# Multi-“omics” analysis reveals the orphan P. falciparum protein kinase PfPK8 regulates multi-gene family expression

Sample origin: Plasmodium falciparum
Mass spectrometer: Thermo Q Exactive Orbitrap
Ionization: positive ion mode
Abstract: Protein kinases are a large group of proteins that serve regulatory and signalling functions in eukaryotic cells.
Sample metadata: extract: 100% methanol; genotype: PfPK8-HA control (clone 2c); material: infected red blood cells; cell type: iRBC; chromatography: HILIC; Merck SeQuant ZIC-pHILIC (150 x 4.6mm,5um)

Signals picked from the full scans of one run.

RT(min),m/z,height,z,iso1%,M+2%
4.01,271.226,4.1e5,-,-,-
4.02,273.206,9.6e5,-,-,-
4.02,287.222,3.7e5,-,-,-
4.04,814.624,1.3e6,-,-,-
4.04,86.066,1.0e6,-,-,-
4.04,86.728,9.4e5,-,-,-
4.05,690.506,1.2e6,-,-,-
4.05,708.544,1.2e6,-,-,-
4.07,87.063,1.1e6,-,-,-
4.07,341.305,9.5e5,-,-,-
4.07,800.617,8.8e5,-,-,-
4.07,332.120,4.4e5,-,-,-
4.08,85.842,3.8e5,-,-,-
4.08,189.640,3.2e5,-,-,-
4.10,318.227,7.4e5,-,-,-
4.11,259.190,1.0e6,-,-,-
4.11,190.269,4.3e5,-,-,-
4.11,227.165,3.4e5,-,-,-
4.13,304.212,1.2e6,-,-,-
4.13,189.892,3.8e5,-,-,-
4.14,678.508,1.2e6,-,-,-
4.14,245.174,9.8e5,-,-,-
4.14,777.616,5.0e5,-,-,-
4.14,229.180,3.7e5,-,-,-
4.16,434.244,1.3e6,-,-,-
4.16,692.522,1.0e6,-,-,-
4.16,756.482,4.4e5,-,-,-
4.16,118.086,3.9e5,-,-,-
4.17,290.196,1.3e6,-,-,-
4.17,231.159,1.0e6,-,-,-
4.17,86.178,3.4e5,-,-,-
4.19,89.842,1.0e6,-,-,-
4.19,184.074,7.3e5,-,-,-
4.21,86.066,1.0e6,-,-,-
4.21,1175.793,8.9e5,-,-,-
4.21,128.070,8.0e5,-,-,-
4.21,834.223,7.8e5,-,-,-
4.21,184.067,4.0e5,-,-,-
4.22,798.601,9.2e5,-,-,-
4.22,471.374,3.4e5,-,-,-
4.24,802.629,7.4e5,-,-,-
4.24,132.102,3.6e5,-,-,-
4.25,644.408,1.2e6,-,-,-
4.25,298.274,1.0e6,-,-,-
4.25,190.395,3.8e5,-,-,-
4.27,614.390,1.3e6,-,-,-
4.27,649.408,1.1e6,-,-,-
4.27,653.412,1.0e6,-,-,-
4.27,626.731,8.2e5,-,-,-
4.27,122.096,5.5e5,-,-,-
4.27,432.208,4.3e5,-,-,-
4.28,86.952,1.1e6,-,-,-
4.28,787.664,9.4e5,-,-,-
4.28,656.140,8.6e5,2,114,-
4.30,676.533,1.4e6,-,-,-
4.30,640.224,1.4e6,-,-,-
4.30,612.388,9.3e5,-,-,-
4.30,217.143,9.2e5,-,-,-
4.30,616.391,8.6e5,-,-,-
4.30,757.974,8.3e5,-,-,-
4.30,1174.789,7.1e5,-,-,-
4.30,259.153,3.3e5,-,-,-
4.31,684.833,1.4e6,-,-,-
4.31,681.097,1.2e6,-,-,-
4.31,763.480,8.6e5,-,-,-
4.33,636.849,1.3e6,-,-,-
4.33,760.770,1.3e6,-,-,-
4.33,627.175,1.1e6,-,-,-
4.33,617.280,1.1e6,-,-,-
4.33,276.180,1.0e6,-,-,-
4.33,785.487,1.0e6,-,-,-
4.33,774.862,9.0e5,-,-,-
4.33,648.161,8.8e5,-,-,-
4.33,646.854,8.3e5,-,-,-
4.35,620.394,1.3e6,-,-,-
4.35,729.793,1.3e6,-,-,-
4.35,636.804,1.2e6,-,-,-
4.35,662.420,9.0e5,-,-,-
4.35,670.422,3.7e5,-,-,-
4.36,705.334,1.4e6,-,-,-
4.36,730.461,1.3e6,-,-,-
4.36,684.732,1.2e6,2,73,-
4.36,680.929,1.2e6,-,-,-
4.36,662.618,1.1e6,-,-,-
4.36,719.453,1.1e6,-,-,-
4.36,702.942,1.0e6,-,-,-
4.36,736.086,1.0e6,-,-,-
4.36,707.145,9.6e5,-,-,-
4.36,708.548,8.6e5,-,-,-
4.36,642.283,7.5e5,-,-,-
4.38,735.963,1.3e6,-,-,-
4.38,631.955,1.3e6,-,-,-
4.38,627.398,1.3e6,-,-,-
4.38,689.538,1.2e6,-,-,-
4.38,747.218,7.8e5,-,-,-
4.38,686.432,7.0e5,-,-,-
4.38,777.614,6.6e5,-,-,-
4.39,624.305,1.3e6,-,-,-
4.39,617.058,1.3e6,-,-,-
4.39,636.958,1.2e6,-,-,-
